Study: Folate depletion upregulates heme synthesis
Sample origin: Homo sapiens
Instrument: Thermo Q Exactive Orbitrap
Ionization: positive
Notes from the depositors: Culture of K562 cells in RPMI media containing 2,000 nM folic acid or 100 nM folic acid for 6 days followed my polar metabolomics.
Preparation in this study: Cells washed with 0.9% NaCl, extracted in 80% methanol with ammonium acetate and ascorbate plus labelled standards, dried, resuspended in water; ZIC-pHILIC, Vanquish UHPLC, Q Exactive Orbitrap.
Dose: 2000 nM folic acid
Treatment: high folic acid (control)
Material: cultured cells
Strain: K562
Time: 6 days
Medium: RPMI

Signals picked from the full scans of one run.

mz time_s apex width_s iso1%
252.108 155 3.9e6 24 -
112.039 155 2.9e6 13 -
322.113 155 2.5e6 19 13
332.331 155 1.9e6 47 24
74.097 157 3.1e7 52 -
125.071 157 1.3e7 13 5
215.103 157 5.8e6 17 9
376.124 157 4.4e6 13 18
277.055 157 4.0e6 15 12
227.019 157 2.5e6 15 -
114.055 157 2.3e6 13 -
331.066 157 2.2e6 13 12
127.050 159 1.8e8 13 6
95.024 159 3.7e7 13 4
229.118 159 1.2e7 17 10
113.035 159 9.6e6 13 6
228.087 159 5.9e6 21 10
259.045 159 3.6e6 17 -
248.077 159 2.9e6 17 -
107.061 159 2.6e6 11 -
348.093 159 1.9e6 19 -
197.092 159 1.7e6 39 -
229.034 161 6.6e7 15 8
247.045 161 3.4e7 15 10
224.077 161 1.6e7 17 9
207.050 161 1.5e7 17 8
189.040 161 1.4e7 17 7
161.045 161 1.2e7 17 7
194.081 161 1.0e7 21 11
269.027 161 7.2e6 15 10
101.023 161 4.5e6 15 -
151.097 161 3.1e6 13 -
153.018 161 2.4e6 15 -
141.018 161 2.2e6 15 -
169.013 161 1.8e6 15 -
234.061 161 1.7e6 15 -
171.077 163 2.5e7 13 8
197.008 163 5.7e6 15 11
264.071 163 3.1e6 15 9
215.019 163 1.8e6 17 -
184.024 165 1.2e7 13 8
292.103 165 1.2e7 17 -
155.118 165 4.5e6 13 7
298.097 165 3.3e6 15 13
216.050 165 2.7e6 15 -
266.087 165 2.3e6 26 -
345.093 165 2.0e6 17 -
373.124 165 2.0e6 21 15
169.097 168 1.8e7 9 9
227.055 168 1.2e7 17 11
224.056 168 7.4e6 17 8
229.082 168 5.1e6 21 10
256.082 168 5.0e6 17 10
111.055 168 2.4e6 13 -
167.034 168 2.2e6 19 -
171.113 168 1.9e6 28 10
241.071 168 1.9e6 17 -
261.108 168 1.7e6 17 -
222.061 168 1.7e6 24 -
325.103 168 1.7e6 21 18
209.045 170 4.0e6 17 9
225.087 170 2.2e6 15 15
228.051 170 2.1e6 19 -
281.063 170 2.1e6 17 -
225.064 170 1.9e6 15 -
157.061 172 1.9e7 6 9
244.082 172 5.6e6 17 12
304.139 172 3.0e6 17 14
125.035 174 3.7e6 15 -
215.067 174 2.1e6 19 -
143.045 174 1.8e6 13 -
83.061 176 2.3e7 13 5
137.071 176 9.0e6 15 9
187.054 176 5.9e6 15 -
142.061 176 1.7e6 11 -
155.082 178 7.0e7 15 8
159.029 178 1.3e7 9 7
169.061 178 3.7e6 19 8
275.040 178 2.9e6 17 13
134.081 178 2.5e6 15 -
123.055 180 2.4e7 6 7
139.050 180 5.8e6 13 8
196.061 180 1.9e6 15 -
245.113 183 7.8e6 17 11
148.097 183 4.3e6 13 7
90.055 185 9.3e6 13 4
176.056 185 5.8e6 15 -
355.064 185 3.5e6 17 20
291.119 187 1.0e7 26 11
141.103 187 8.4e6 13 7
134.045 187 4.8e6 11 -
246.170 187 4.2e6 15 13
130.050 187 2.9e6 15 -
120.066 189 1.4e7 15 4
286.092 189 7.1e6 17 12
103.047 189 3.4e6 11 -
188.092 189 2.5e6 17 -
216.087 189 1.8e6 28 -
141.066 191 2.5e7 9 7
192.087 191 2.4e7 13 8
102.055 191 3.2e6 15 -
201.087 195 3.3e6 17 8
187.072 198 2.1e7 13 8
185.056 198 5.1e6 17 8
234.097 198 5.0e6 26 11
167.082 198 4.1e6 13 -
392.136 202 1.8e6 13 16
458.130 202 1.7e6 17 -
353.160 204 1.2e7 17 -
137.071 204 3.0e6 15 -
139.087 204 2.3e6 15 -
171.029 204 2.1e6 17 -
121.076 204 2.0e6 24 -
331.081 204 1.9e6 15 13
277.073 204 1.8e6 13 -
326.125 206 4.9e7 13 10
354.157 206 4.5e7 17 13
325.129 206 1.2e7 13 -
309.099 206 1.1e7 13 12
291.088 206 3.4e6 13 15
315.071 206 3.1e6 15 13
308.103 206 2.5e6 12 -
232.082 206 2.4e6 19 12
173.042 206 1.6e6 17 -
343.131 208 4.8e7 13 15
208.082 208 1.4e7 13 7
342.135 208 1.2e7 13 -
203.067 208 6.6e6 17 8
248.124 208 6.0e6 17 13
382.188 208 4.5e6 17 13
151.060 208 4.5e6 15 7
133.050 208 3.8e6 15 -
365.113 208 2.8e6 13 23
185.084 208 2.6e6 11 -
225.040 208 2.6e6 15 12
243.050 208 2.2e6 17 12
185.085 208 2.1e6 11 -
193.078 208 2.1e6 15 -
185.101 208 1.9e6 13 -
185.092 210 3.7e8 15 9
167.082 210 2.9e7 15 8
188.056 210 1.6e7 15 9
207.074 210 1.2e7 15 6
149.071 210 1.0e7 13 -
169.061 210 7.3e6 15 7
186.090 210 2.4e6 17 -
120.068 210 1.7e6 13 -
170.081 215 1.7e7 15 7
271.110 215 7.0e6 13 11
113.066 215 2.9e6 9 -
152.071 215 2.2e6 15 -
270.113 215 1.6e6 13 -
113.071 217 5.9e8 15 0
114.074 217 3.4e7 15 2
95.061 217 2.2e7 15 5
127.087 217 1.5e7 15 6
114.068 217 4.3e6 9 -
113.075 219 4.3e6 13 -
113.067 219 3.0e6 11 -
113.076 219 1.6e6 13 -
271.075 223 2.1e6 24 -
168.066 226 1.8e6 13 11
212.056 226 1.7e6 19 -
171.077 228 1.6e7 19 8
143.082 228 1.0e7 13 7
150.076 228 4.1e6 28 -
217.064 228 3.4e6 19 -
125.071 228 2.5e6 13 -
186.076 228 2.0e6 17 10
74.097 230 3.5e7 15 -
217.082 230 1.3e7 15 9
127.050 230 2.6e6 17 -
243.098 230 2.3e6 19 11
335.107 234 6.7e6 24 14
248.077 234 3.2e6 17 9
290.051 234 2.9e6 19 11
157.097 236 3.1e6 6 -
153.066 236 2.4e6 19 8
215.103 241 1.4e7 41 10
180.087 245 1.8e7 19 7
157.097 247 2.4e7 13 7
112.051 247 2.2e6 13 -
226.119 249 1.9e6 19 12
99.055 249 1.8e6 13 -
161.056 251 1.3e7 11 6
203.053 254 3.2e6 13 7
143.082 256 7.2e7 9 -
260.077 256 1.8e6 43 10
127.050 256 1.6e6 15 -
144.085 260 4.9e6 17 7
125.071 260 4.3e6 17 6
239.064 264 3.2e6 13 -
217.082 267 3.8e7 17 10
199.072 267 1.9e7 17 8
242.100 267 6.5e6 11 9
208.082 267 6.0e6 17 8
173.092 267 5.3e6 17 8
167.045 267 3.7e6 17 8
137.035 267 2.7e6 17 9
134.027 267 2.5e6 11 -
